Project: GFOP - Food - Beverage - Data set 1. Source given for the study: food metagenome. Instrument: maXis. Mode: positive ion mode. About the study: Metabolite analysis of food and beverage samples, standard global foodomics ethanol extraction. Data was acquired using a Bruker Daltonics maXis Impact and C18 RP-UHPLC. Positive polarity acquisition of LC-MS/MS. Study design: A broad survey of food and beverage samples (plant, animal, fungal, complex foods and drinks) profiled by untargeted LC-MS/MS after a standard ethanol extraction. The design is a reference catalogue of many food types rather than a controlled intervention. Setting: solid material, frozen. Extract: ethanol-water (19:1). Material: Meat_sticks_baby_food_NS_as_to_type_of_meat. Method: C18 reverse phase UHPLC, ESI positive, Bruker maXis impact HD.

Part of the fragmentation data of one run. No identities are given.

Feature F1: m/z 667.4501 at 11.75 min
{"mz_array": [186.1217,380.2436,389.2485,447.2901,563.3885,651.4272,651.7732,652.1033,667.4519], "intensity_array": [16,15,13,14,26,20,11,13,1000]}

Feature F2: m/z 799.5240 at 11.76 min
{"mz_array": [101.0712,148.9980,323.1985,357.2743,465.2419,487.2254,521.3061,629.5573,630.5608,655.5577,672.5896,673.5967,676.6238,677.5493,743.4554,797.4982,799.5211], "intensity_array": [34,81,36,54,80,70,56,57,41,22,117,30,39,100,37,32,1000]}

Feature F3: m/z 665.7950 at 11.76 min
{"mz_array": [186.1268,298.2706,351.2278,380.2503,394.2386,409.2677,467.3009,505.3434,533.3248,563.3732,651.7560,661.9545,663.1110], "intensity_array": [685,856,548,925,884,609,1000,548,609,835,952,603,644]}

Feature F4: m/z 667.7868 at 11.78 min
{"mz_array": [157.1017,157.1178,313.2012,316.2851,331.2090,409.2694,438.2812,467.3184,525.3502,646.4296,651.7675,667.7878], "intensity_array": [12,13,11,10,11,12,18,10,13,10,12,1000]}

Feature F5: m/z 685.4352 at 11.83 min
{"mz_array": [683.4314,685.4354], "intensity_array": [6,1000]}

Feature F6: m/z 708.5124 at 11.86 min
{"mz_array": [148.9983,439.2044,440.2038,495.2688,496.2721,551.2415,551.3288,552.3327,553.3370,607.3931,608.3949,609.3835,663.4551,664.4575,665.4608,705.4607,705.8011,708.5051], "intensity_array": [55,121,63,834,215,61,958,328,55,1000,494,57,860,379,118,73,77,55]}

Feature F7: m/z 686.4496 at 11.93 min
{"mz_array": [670.7843,671.1176,683.3906,683.4416,686.4471], "intensity_array": [92,113,51,42,1000]}

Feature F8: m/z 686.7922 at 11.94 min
{"mz_array": [670.7928,684.5772,686.7973], "intensity_array": [59,35,1000]}

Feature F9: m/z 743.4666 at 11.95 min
{"mz_array": [148.9969,167.0033,170.9786,183.0388,301.2130,323.1926,444.2587,465.2373,466.2446,487.2148,488.2198,573.4843,574.4984,599.5034,600.5077,617.5533,619.4722,621.4835,622.4865,639.4921,741.4412,743.4598], "intensity_array": [690,67,77,48,106,57,43,186,69,73,72,108,45,195,111,117,118,317,55,46,47,1000]}

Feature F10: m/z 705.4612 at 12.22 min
{"mz_array": [577.5158,690.1376,705.4637], "intensity_array": [52,124,1000]}

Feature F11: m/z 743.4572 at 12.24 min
{"mz_array": [121.0986,148.9971,170.9800,301.2140,323.1958,443.2512,465.2388,487.2198,573.4945,574.4872,599.5043,600.5128,617.4590,619.4753,621.4854,622.4864,623.5082,743.4598], "intensity_array": [40,490,66,98,34,36,159,115,57,32,92,43,33,55,240,74,30,1000]}

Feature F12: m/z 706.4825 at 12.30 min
{"mz_array": [705.4627,705.7964,706.1441,706.4809,706.5515,706.6800,706.8159], "intensity_array": [321,254,901,1000,48,32,613]}

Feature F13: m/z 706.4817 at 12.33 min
{"mz_array": [690.1382,706.4830], "intensity_array": [24,1000]}

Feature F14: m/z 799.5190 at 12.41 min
{"mz_array": [323.1940,357.2760,465.2383,487.2194,521.3000,629.5592,672.5916,673.5906,677.5325,799.5192], "intensity_array": [30,54,82,76,29,41,95,39,30,1000]}

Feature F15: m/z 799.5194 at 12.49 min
{"mz_array": [148.9960,170.9817,323.1957,357.2788,465.2390,487.2213,499.3189,521.2938,629.5569,672.5884,673.5900,796.4906,797.4993,799.5225], "intensity_array": [51,30,49,33,63,52,27,34,21,78,24,33,35,1000]}

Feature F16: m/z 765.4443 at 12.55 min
{"mz_array": [101.0684,148.9975,170.9807,323.1937,324.1925,327.2243,465.2356,487.2187,617.5450,639.5323,640.5430,762.5099,763.4921,763.5350,765.4469], "intensity_array": [26,161,55,127,26,34,115,189,75,84,54,25,30,40,1000]}

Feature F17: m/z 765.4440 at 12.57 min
{"mz_array": [101.0668,148.9964,170.9806,323.1959,324.1950,465.2372,466.2391,467.2533,487.2200,488.2311,617.5529,618.5649,637.5214,639.5292,640.5334,762.5109,763.5146,765.4445], "intensity_array": [18,98,56,111,40,93,22,19,113,29,34,19,23,86,24,19,36,1000]}

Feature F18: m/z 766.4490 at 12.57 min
{"mz_array": [101.0705,148.9983,167.0080,170.9825,323.1978,324.1990,465.2395,466.2442,467.2519,487.2176,488.2218,595.4745,617.5504,629.5650,639.5372,640.5366,763.5272,764.1644,766.4476], "intensity_array": [64,252,43,60,395,70,237,57,57,466,96,46,71,39,205,71,107,42,1000]}

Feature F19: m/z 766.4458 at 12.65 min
{"mz_array": [148.9977,170.9777,323.1949,324.2061,327.2259,431.1970,465.2395,466.2428,467.2534,487.2200,488.2189,595.4672,596.4746,617.5235,617.5587,639.5253,640.5450,763.5189,766.4475], "intensity_array": [260,122,345,70,37,42,293,64,68,358,94,60,33,49,63,135,50,93,1000]}

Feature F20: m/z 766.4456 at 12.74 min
{"mz_array": [148.9977,170.9794,323.1955,324.1969,325.2082,327.2249,431.1841,465.2398,466.2410,467.2441,487.2209,488.2328,489.2327,595.4531,617.5502,618.5540,639.5327,640.5421,763.5176,766.4476], "intensity_array": [273,144,413,47,51,34,48,284,140,35,320,88,35,35,67,45,180,60,61,1000]}

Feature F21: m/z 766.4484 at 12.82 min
{"mz_array": [148.9974,170.9799,323.1955,324.2058,325.2009,431.1975,465.2368,466.2427,487.2211,488.2234,489.2238,617.5488,618.5555,639.5275,640.5353,763.4614,763.5096,764.5067,766.4489], "intensity_array": [204,115,369,54,33,55,323,80,334,73,36,55,32,137,72,52,96,35,1000]}

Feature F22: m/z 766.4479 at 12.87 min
{"mz_array": [101.0730,148.9982,167.0096,170.9787,323.1967,324.1953,465.2376,466.2437,467.2559,487.2193,488.2205,489.2402,617.5490,618.5594,637.5192,639.5328,640.5294,763.5098,764.5298,766.4467], "intensity_array": [37,243,48,236,386,91,324,93,48,452,72,42,79,45,47,205,63,112,53,1000]}

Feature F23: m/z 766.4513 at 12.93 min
{"mz_array": [148.9974,167.0095,170.9798,323.1944,324.1998,327.2238,431.1931,465.2374,467.2586,487.2206,488.2206,617.5548,618.5501,637.5261,639.5283,640.5380,763.4720,763.5319,764.5179,766.4467], "intensity_array": [375,40,79,470,101,43,39,283,56,353,92,52,61,40,248,101,39,90,39,1000]}

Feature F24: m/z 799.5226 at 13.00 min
{"mz_array": [148.9991,170.9789,323.1987,357.2761,465.2349,487.2221,488.2245,521.3038,522.2972,672.5927,673.5841,677.5563,797.5092,799.5208], "intensity_array": [15,35,24,51,75,54,21,20,15,88,49,19,26,1000]}

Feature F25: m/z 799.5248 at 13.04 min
{"mz_array": [148.9986,170.9803,323.1962,324.1970,357.2741,358.2722,465.2382,487.2163,488.2211,499.3142,521.3087,655.5649,672.5936,673.5965,676.6334,677.5511,743.4537,745.5016,796.4896,797.5019,799.5237], "intensity_array": [38,33,54,14,43,15,68,48,27,24,17,14,77,49,28,20,25,15,30,50,1000]}

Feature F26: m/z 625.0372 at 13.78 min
{"mz_array": [331.9534,393.9706,413.9775,415.9721,455.9875,475.9937,477.9893,540.0062,541.0105,558.0167,622.0287,623.0314], "intensity_array": [10,16,14,16,19,21,37,107,14,40,1000,168]}
